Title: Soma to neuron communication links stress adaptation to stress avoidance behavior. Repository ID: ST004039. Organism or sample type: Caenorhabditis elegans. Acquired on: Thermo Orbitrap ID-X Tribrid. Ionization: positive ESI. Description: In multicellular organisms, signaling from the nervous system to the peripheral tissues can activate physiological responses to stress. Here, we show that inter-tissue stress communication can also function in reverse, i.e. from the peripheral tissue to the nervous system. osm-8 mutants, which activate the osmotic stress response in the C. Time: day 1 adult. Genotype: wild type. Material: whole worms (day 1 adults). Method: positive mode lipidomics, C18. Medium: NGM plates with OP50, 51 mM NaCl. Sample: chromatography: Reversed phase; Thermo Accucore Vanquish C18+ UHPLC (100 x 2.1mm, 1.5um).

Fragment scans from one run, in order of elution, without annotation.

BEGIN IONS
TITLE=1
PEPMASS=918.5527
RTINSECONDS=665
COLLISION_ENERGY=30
115.6621 917
160.0457 937
260.5225 934
563.2158 999
END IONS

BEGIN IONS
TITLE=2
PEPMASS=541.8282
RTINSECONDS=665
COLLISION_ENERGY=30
72.0817 820
74.3892 999
75.6988 755
87.6742 692
END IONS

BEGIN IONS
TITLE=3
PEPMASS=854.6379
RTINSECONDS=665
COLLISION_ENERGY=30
111.9816 182
144.9460 207
184.0729 999
245.7416 199
END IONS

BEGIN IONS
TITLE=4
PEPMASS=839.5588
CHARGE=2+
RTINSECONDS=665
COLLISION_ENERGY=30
184.0734 310
228.3068 199
406.0087 215
518.3612 661
519.3619 256
524.3148 999
858.5296 272
1328.8140 261
END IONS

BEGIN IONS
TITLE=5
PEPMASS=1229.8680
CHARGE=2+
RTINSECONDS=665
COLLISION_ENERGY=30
184.0727 999
198.7184 151
264.0012 150
298.6193 146
659.5049 256
1191.3185 193
1501.1509 179
END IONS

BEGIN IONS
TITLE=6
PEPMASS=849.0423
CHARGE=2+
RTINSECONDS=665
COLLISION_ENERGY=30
184.0732 278
518.3619 627
519.3655 195
524.3145 999
525.3201 259
698.3805 228
913.8289 236
1176.0254 211
1690.8949 217
END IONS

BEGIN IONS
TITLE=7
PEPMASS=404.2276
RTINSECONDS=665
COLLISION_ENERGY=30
128.8639 752
179.0999 804
182.9464 892
324.1169 857
402.2359 999
END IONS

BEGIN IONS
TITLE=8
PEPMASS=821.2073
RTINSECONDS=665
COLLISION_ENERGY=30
86.0963 33
184.0733 999
185.0765 46
END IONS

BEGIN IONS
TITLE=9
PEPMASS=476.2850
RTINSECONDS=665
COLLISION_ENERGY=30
95.3385 999
184.3007 880
END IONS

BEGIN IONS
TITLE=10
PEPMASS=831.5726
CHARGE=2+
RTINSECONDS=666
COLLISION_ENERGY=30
184.0732 999
518.3594 75
524.3148 122
648.5057 199
659.4991 256
772.4954 130
783.4907 153
784.4965 72
831.5717 117
842.5638 166
END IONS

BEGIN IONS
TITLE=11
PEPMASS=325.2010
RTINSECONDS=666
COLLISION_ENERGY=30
106.9014 999
221.0503 988
261.1711 984
266.0445 978
END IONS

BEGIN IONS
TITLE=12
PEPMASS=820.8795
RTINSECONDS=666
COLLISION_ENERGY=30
86.0962 30
184.0733 999
185.0764 30
END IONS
